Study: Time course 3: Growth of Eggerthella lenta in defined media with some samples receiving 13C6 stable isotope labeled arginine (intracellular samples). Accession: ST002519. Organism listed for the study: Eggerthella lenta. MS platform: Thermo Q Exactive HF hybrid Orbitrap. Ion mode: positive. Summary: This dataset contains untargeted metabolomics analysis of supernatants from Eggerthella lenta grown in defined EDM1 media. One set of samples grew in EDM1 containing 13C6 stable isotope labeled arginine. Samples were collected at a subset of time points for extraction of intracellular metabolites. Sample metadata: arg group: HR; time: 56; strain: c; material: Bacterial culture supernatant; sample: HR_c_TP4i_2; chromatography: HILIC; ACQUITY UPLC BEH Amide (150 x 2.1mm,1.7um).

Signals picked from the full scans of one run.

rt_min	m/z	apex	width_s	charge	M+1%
5.60	182.978	6.8e4	8	-	-
5.60	210.125	5.5e4	3	-	-
5.60	254.223	5.2e4	18	-	-
5.61	196.160	2.3e5	67	-	-
5.61	76.078	1.0e5	3	-	-
5.61	196.156	8.7e4	9	-	-
5.62	60.058	1.2e5	9	-	-
5.62	606.370	4.9e4	40	-	-
5.62	562.846	4.2e4	17	-	-
5.63	129.102	1.1e5	27	-	-
5.63	141.952	9.4e4	18	-	-
5.63	209.092	5.1e4	39	-	-
5.64	196.159	2.1e5	23	-	-
5.64	182.976	8.8e4	18	-	-
5.64	214.126	7.3e4	12	-	-
5.64	135.108	7.1e4	3	-	-
5.64	214.056	6.8e4	16	-	-
5.64	201.992	4.7e4	17	-	-
5.64	320.884	4.0e4	7	-	-
5.65	223.054	4.8e4	28	-	-
5.65	146.097	4.3e4	14	-	-
5.65	650.397	4.2e4	7	-	-
5.66	199.181	6.4e5	5	1	13
5.66	136.112	2.0e5	4	-	-
5.66	84.081	1.6e5	16	-	-
5.66	182.165	6.3e4	23	-	-
5.66	210.185	4.0e4	12	-	-
5.67	77.039	6.8e5	7	1	6
5.67	70.065	3.6e5	23	-	-
5.67	214.035	2.3e5	6	-	-
5.67	112.087	1.9e5	4	-	-
5.67	127.123	1.7e5	4	-	-
5.67	116.100	1.2e5	3	-	-
5.67	215.105	9.9e4	4	-	-
5.67	99.014	8.3e4	6	-	-
5.67	196.220	7.2e4	21	-	-
5.67	226.090	5.7e4	11	-	-
5.67	153.125	5.0e4	7	-	-
5.68	256.100	1.2e5	4	-	-
5.68	197.168	1.0e5	25	-	-
5.68	139.999	6.5e4	3	-	-
5.68	214.205	6.0e4	12	-	-
5.68	214.212	4.5e4	13	-	-
5.68	126.103	4.5e4	43	-	-
5.68	213.972	4.4e4	4	-	-
5.69	434.781	8.5e4	4	-	-
5.70	104.107	3.9e5	4	-	-
5.71	285.202	3.1e5	4	-	-
5.71	231.130	6.9e4	8	-	-
5.72	214.070	3.6e5	6	-	-
5.72	214.112	2.4e5	9	-	-
5.72	179.064	4.0e4	19	-	-
5.73	77.039	6.7e5	10	-	-
5.73	200.074	5.4e4	23	-	-
5.73	158.034	4.9e4	4	-	-
5.73	118.068	4.4e4	3	-	-
5.73	97.040	4.3e4	6	-	-
5.74	215.105	1.1e5	10	-	-
5.74	223.150	9.8e4	4	-	-
5.74	196.184	9.3e4	52	-	-
5.74	214.978	8.5e4	15	-	-
5.74	213.207	8.2e4	11	-	-
5.74	214.041	7.8e4	8	-	-
5.74	112.051	6.8e4	3	-	-
5.75	241.204	5.4e5	4	2	27
5.75	74.060	1.3e5	52	-	-
5.75	197.166	5.5e4	24	-	-
5.75	170.118	4.9e4	13	-	-
5.76	214.067	2.3e5	8	-	-
5.76	214.047	4.7e4	5	-	-
5.76	150.128	4.3e4	11	-	-
5.77	214.119	9.2e4	5	-	-
5.77	213.969	4.6e4	6	-	-
5.78	60.045	7.2e5	7	-	-
5.78	214.130	8.0e4	7	-	-
5.79	214.150	2.5e5	5	1	15
5.79	106.050	4.0e4	9	-	-
5.80	272.143	4.2e4	11	-	-
5.81	214.034	3.0e5	13	-	-
5.81	158.024	1.1e5	11	-	-
5.81	152.071	7.6e4	3	-	-
5.81	196.121	6.6e4	13	-	-
5.81	231.130	6.2e4	12	-	-
5.81	209.092	4.5e4	11	-	-
5.81	99.014	3.9e4	10	-	-
5.82	170.129	5.8e4	20	-	-
5.83	214.123	8.4e4	4	-	-
5.83	233.122	5.4e4	30	-	-
5.83	157.097	4.1e4	30	-	-
5.84	130.159	1.2e5	38	-	-
5.84	214.057	6.9e4	11	-	-
5.85	198.196	7.9e4	12	-	-
5.85	446.260	5.1e4	5	-	-
5.85	294.174	4.6e4	40	-	-
5.87	402.234	5.9e4	6	-	-
5.87	239.149	4.3e4	9	-	-
5.88	60.064	3.5e5	77	-	-
5.88	222.149	1.0e5	5	-	-
5.88	197.168	8.2e4	12	-	-
5.88	214.126	7.8e4	15	-	-
5.88	214.048	7.1e4	6	-	-
5.89	77.039	6.7e5	3	1	6
5.89	358.207	9.3e4	6	-	-
5.89	195.123	6.5e4	33	-	-
5.89	231.103	6.3e4	25	-	-
5.89	159.027	5.1e4	35	-	-
5.89	208.170	4.4e4	6	-	-
5.90	198.177	2.5e5	7	-	-
5.90	196.161	2.2e5	3	-	-
5.90	73.076	2.0e5	32	-	-
5.90	74.098	1.8e5	4	-	-
5.90	258.127	8.7e4	35	-	-
5.90	186.113	6.5e4	4	-	-
5.90	214.139	5.5e4	3	-	-
5.91	196.119	6.6e4	15	-	-
5.92	214.032	3.2e5	15	-	-
5.92	214.150	2.3e5	3	-	-
5.92	196.153	5.7e4	6	-	-
5.92	462.147	4.4e4	22	-	-
5.93	198.177	2.3e5	5	-	-
5.93	161.092	7.4e4	3	-	-
5.93	100.932	7.1e4	14	-	-
5.93	218.091	4.9e4	108	-	-
5.93	584.859	4.2e4	10	-	-
5.94	314.181	1.2e5	6	-	-
5.95	92.037	3.9e5	46	-	-
5.95	154.109	5.8e4	3	-	-
5.95	324.184	4.8e4	22	-	-
5.95	118.068	4.5e4	5	-	-
5.95	154.098	4.3e4	6	-	-
5.96	77.039	6.4e5	4	-	-
5.97	214.109	4.7e5	3	-	-
5.97	196.187	7.3e4	11	-	-
5.97	159.027	5.6e4	11	-	-
5.98	159.149	9.6e4	4	-	-
5.98	322.194	4.0e4	4	-	-
6.00	226.090	9.2e4	4	-	-
6.00	90.055	4.2e5	80	-	-
6.00	60.064	3.2e5	23	-	-
6.01	197.168	8.4e4	5	-	-
6.01	106.050	4.3e4	6	-	-
6.01	209.092	4.1e4	9	-	-
6.02	120.104	1.8e5	17	-	-
6.02	170.118	4.4e4	8	-	-
6.03	214.119	8.7e4	8	-	-
6.03	196.149	4.8e4	6	-	-
6.03	158.020	4.5e4	13	-	-
6.04	60.058	1.3e5	20	-	-
6.04	152.048	8.3e4	47	-	-
6.04	273.207	6.9e4	3	-	-
6.04	198.195	6.8e4	4	-	-
6.04	228.161	6.0e4	5	-	-
6.06	101.079	1.5e5	48	-	-
6.06	213.974	6.1e4	6	-	-
6.06	214.137	5.4e4	29	-	-
6.06	209.946	5.1e4	69	-	-
6.06	227.220	4.1e4	13	-	-
6.07	224.128	4.2e5	4	1	15
6.07	196.223	5.0e4	12	-	-
6.07	214.211	4.8e4	36	-	-
6.08	77.039	7.1e5	13	1	7
6.08	198.177	2.4e5	5	-	-
6.08	95.049	1.9e5	103	-	-
6.08	215.105	1.3e5	14	-	-
6.08	77.037	9.4e4	23	-	-
6.08	240.207	6.3e4	36	-	-
6.08	214.044	5.2e4	6	-	-
6.08	343.212	4.8e4	82	-	-
6.08	213.967	4.0e4	9	-	-
6.09	60.045	4.1e5	17	-	-
6.09	90.092	2.1e5	5	-	-
6.09	213.207	9.7e4	6	-	-
6.09	214.978	8.8e4	12	-	-
6.09	197.168	8.5e4	8	-	-
6.09	231.103	6.0e4	9	-	-
6.09	239.150	5.2e4	9	-	-
6.09	540.331	4.2e4	12	-	-
6.09	235.119	2.6e5	4	-	-
6.13	362.760	2.1e5	3	2	57
6.13	214.116	1.5e5	4	-	-
6.13	214.060	1.1e5	12	-	-
6.13	242.176	8.9e4	4	-	-
6.13	271.311	6.9e4	4	-	-
6.13	196.149	5.4e4	3	-	-
6.14	214.146	3.3e5	8	1	11
6.14	196.180	2.1e5	70	-	-
6.14	256.851	1.7e5	4	-	-
6.14	215.105	1.1e5	9	-	-
6.14	214.123	1.1e5	5	-	-
6.14	265.178	1.1e5	30	-	-
6.14	314.850	9.4e4	63	-	-
6.14	231.130	6.9e4	19	-	-
6.14	78.042	5.4e4	12	-	-
6.14	234.956	4.1e4	34	-	-
6.15	384.773	5.9e5	4	2	41
6.15	198.177	2.5e5	6	-	-
6.15	526.362	7.8e4	5	-	-
6.15	184.181	4.8e4	7	-	-
6.15	504.349	4.1e4	2	-	-
6.16	351.244	1.3e5	5	3	82
6.17	214.030	2.5e5	4	-	-
6.17	216.161	8.9e4	4	-	-
6.17	119.092	8.2e4	4	-	-
6.18	116.082	6.6e5	3	1	5
6.18	137.046	5.0e4	6	-	-
6.18	526.863	4.8e4	4	-	-
6.18	102.085	4.7e4	4	-	-
6.18	159.027	4.1e4	4	-	-
6.19	90.055	4.1e5	21	-	-
6.19	214.070	2.9e5	3	-	-
6.19	73.076	2.0e5	9	-	-
6.19	214.064	1.4e5	23	-	-
6.19	196.152	6.5e4	5	-	-
6.21	62.056	6.8e4	3	-	-
6.21	213.867	4.3e4	9	-	-
6.22	214.150	2.7e5	5	-	-
6.22	199.157	2.2e5	3	-	-
6.22	244.156	1.3e5	4	-	-
6.22	485.359	1.1e5	4	-	-
6.22	351.195	4.1e4	4	-	-
6.23	170.093	7.3e4	4	-	-
6.23	200.075	6.5e4	10	-	-
6.23	214.131	6.4e4	7	-	-
6.25	214.060	1.0e5	9	-	-
6.25	196.156	9.2e4	5	-	-
6.26	286.214	2.0e5	3	-	-
6.26	230.141	1.9e5	8	-	-
6.26	207.113	1.0e5	3	-	-
6.26	186.059	5.5e4	3	-	-
6.26	194.139	4.3e4	45	-	-
6.27	77.039	6.9e5	7	-	-
6.27	196.152	5.0e4	8	-	-
6.27	214.136	4.9e4	9	-	-
6.29	200.074	7.2e4	7	-	-
6.29	208.154	5.2e4	3	-	-
6.30	214.029	2.2e5	5	-	-
6.30	584.859	4.1e4	6	-	-
6.31	233.122	5.9e4	74	-	-
6.33	77.039	6.7e5	2	-	-
6.33	214.025	4.1e4	5	-	-
6.33	73.076	2.1e5	3	-	-
6.33	196.153	5.8e4	2	-	-
6.33	195.123	5.6e4	12	-	-
6.34	102.128	3.0e5	10	-	-
6.34	214.067	2.3e5	8	-	-
6.34	70.065	2.2e5	7	-	-
6.34	174.113	4.5e4	6	-	-
6.35	198.177	2.2e5	8	-	-
6.35	136.097	1.9e5	5	-	-
6.35	120.066	1.8e5	11	-	-
6.35	106.086	1.7e5	4	-	-
6.35	197.168	9.5e4	21	-	-
6.35	64.016	5.6e4	9	-	-
6.35	214.312	4.3e4	8	-	-
6.35	298.186	4.3e4	3	-	-
6.36	270.155	1.4e5	5	-	-
6.36	244.156	1.0e5	4	-	-
6.36	253.128	9.0e4	4	-	-
6.36	214.126	7.3e4	7	-	-
6.36	146.118	5.7e4	4	-	-
6.36	118.070	4.4e4	7	-	-
6.36	239.150	3.9e4	19	-	-
6.36	227.220	3.9e4	4	-	-
6.38	215.105	9.1e4	3	-	-
6.39	173.129	1.8e5	4	-	-
6.39	86.060	1.6e5	16	-	-
6.39	196.155	7.8e4	15	-	-
6.40	73.076	2.1e5	8	-	-
6.40	152.057	6.4e4	3	-	-
6.40	196.151	4.3e4	4	-	-
6.41	75.100	5.1e5	6	-	-
6.41	60.064	1.9e5	18	-	-
6.42	214.129	4.4e4	7	-	-
6.43	77.039	6.8e5	5	-	-
6.43	119.086	7.1e4	43	-	-
6.43	214.133	5.8e4	10	-	-
6.44	214.144	2.2e5	13	-	-
6.44	215.036	4.4e4	51	-	-
6.46	145.170	1.7e5	26	-	-
6.46	170.027	1.3e5	5	-	-
6.46	215.104	9.2e4	7	-	-
6.46	193.930	5.1e4	61	-	-
6.47	254.227	6.0e5	3	-	-
6.47	198.177	2.3e5	6	-	-
6.47	100.112	1.9e5	6	-	-
6.47	103.956	1.6e5	7	-	-
6.47	117.139	9.1e4	21	-	-
6.47	214.119	8.6e4	13	-	-
6.47	209.104	5.5e4	3	-	-
6.48	145.134	3.9e5	5	1	12
6.48	196.180	1.8e5	16	-	-
6.48	214.204	4.8e4	28	-	-
6.48	320.884	4.6e4	51	-	-
6.49	216.081	1.3e5	10	-	-
6.49	180.102	7.7e4	4	-	-
6.49	118.069	6.4e4	23	-	-
6.51	73.076	1.8e5	3	-	-
6.51	89.107	4.8e4	18	-	-
6.52	75.100	6.2e5	9	-	-
6.52	90.055	4.5e5	5	-	-
6.52	214.033	3.2e5	27	-	-
6.52	120.104	2.1e5	31	-	-
6.52	267.214	1.4e5	3	-	-
6.52	196.120	6.2e4	13	-	-
6.52	74.085	5.6e4	13	-	-
6.53	78.042	5.7e4	9	-	-
6.55	214.150	2.8e5	4	-	-
6.55	196.161	2.4e5	37	-	-
6.55	146.118	1.7e5	5	-	-
6.55	76.076	1.0e5	6	-	-
6.55	158.035	4.5e4	8	-	-
6.56	198.177	2.4e5	6	-	-
6.56	100.112	2.0e5	26	-	-
6.56	159.027	4.4e4	24	-	-
6.57	77.039	7.3e5	5	-	-
6.57	70.065	2.3e5	14	-	-
6.57	73.076	2.0e5	4	-	-
6.57	114.066	1.8e5	8	-	-
6.57	196.180	1.7e5	12	-	-
6.57	215.105	9.9e4	8	-	-
6.57	308.858	7.3e4	5	-	-
6.57	231.130	6.2e4	6	-	-
6.57	195.123	4.2e4	14	-	-
6.58	254.161	7.1e5	3	1	14
6.58	214.978	8.0e4	6	-	-
6.58	213.207	8.0e4	7	-	-
6.58	196.221	5.8e4	37	-	-
6.58	584.358	5.7e4	8	-	-
6.59	157.109	4.5e5	3	-	-
6.59	163.129	1.8e5	3	-	-
6.59	166.108	8.5e4	8	-	-
6.59	160.133	8.1e4	6	-	-
6.59	214.056	6.9e4	4	-	-
6.60	92.037	2.4e5	4	-	-
6.62	214.029	1.8e5	8	-	-
6.62	214.121	7.3e4	33	-	-
6.62	214.138	4.4e4	9	-	-
6.63	90.055	3.5e5	5	-	-
6.63	102.128	3.4e5	10	-	-
6.63	73.076	2.2e5	3	-	-
6.63	713.068	1.4e5	5	-	-
6.63	215.105	9.0e4	4	-	-
6.63	217.098	7.4e4	25	-	-
6.63	214.052	6.6e4	8	-	-
6.63	226.204	5.9e4	3	-	-
6.63	196.117	4.2e4	4	-	-
6.64	360.202	1.8e5	4	-	-
6.64	715.065	1.3e5	4	-	-
6.64	711.071	1.1e5	6	-	-
6.64	717.062	7.8e4	4	-	-
6.64	709.075	5.3e4	5	-	-
6.65	95.049	2.0e5	8	-	-
6.66	84.911	3.0e5	3	-	-
6.66	74.099	1.8e5	10	-	-
6.66	216.081	1.0e5	5	1	17
6.66	244.100	6.4e4	2	-	-
6.66	78.042	5.0e4	5	-	-
6.68	231.130	4.8e4	4	-	-
6.68	196.910	4.5e4	7	-	-
6.70	72.081	7.2e5	44	-	-
6.70	70.065	2.4e5	4	-	-
6.70	120.066	2.1e5	41	-	-
6.70	206.085	2.0e5	7	-	-
6.70	73.076	2.0e5	16	-	-
6.70	210.112	1.7e5	4	-	-
6.70	86.060	1.1e5	35	-	-
6.70	188.074	5.8e4	3	-	-
6.70	324.780	4.9e4	4	-	-
6.70	198.907	4.8e4	5	-	-
6.70	132.105	4.3e4	9	-	-
6.70	60.058	4.2e4	11	-	-
6.71	128.118	2.4e5	38	-	-
6.71	214.067	2.3e5	5	-	-
6.71	85.076	1.3e5	15	-	-
6.71	184.933	8.7e4	6	-	-
6.71	186.930	5.0e4	6	-	-
6.71	214.035	2.0e5	6	-	-
6.71	196.159	1.8e5	20	-	-
6.71	231.103	7.5e4	44	-	-
6.71	191.085	7.1e4	3	-	-
6.71	229.907	4.1e4	8	-	-
6.73	75.100	6.4e5	11	-	-
6.73	145.109	5.3e5	3	-	-
6.73	90.055	3.5e5	6	-	-
6.73	150.125	2.2e5	3	-	-
6.73	316.176	1.3e5	3	-	-
6.73	88.095	8.8e4	58	-	-
6.73	215.081	7.5e4	4	-	-
6.73	158.019	4.3e4	6	-	-
6.73	195.123	4.1e4	9	-	-
6.74	214.144	1.9e5	4	-	-
6.74	213.213	1.2e5	21	-	-
6.74	158.024	9.7e4	9	-	-
6.74	197.168	8.5e4	23	-	-
6.74	214.134	4.6e4	7	-	-
6.74	78.042	4.5e4	2	-	-
6.75	214.030	2.2e5	4	-	-
6.75	198.177	2.1e5	14	-	-
6.75	260.151	5.9e4	9	-	-
6.76	131.930	9.0e4	5	-	-
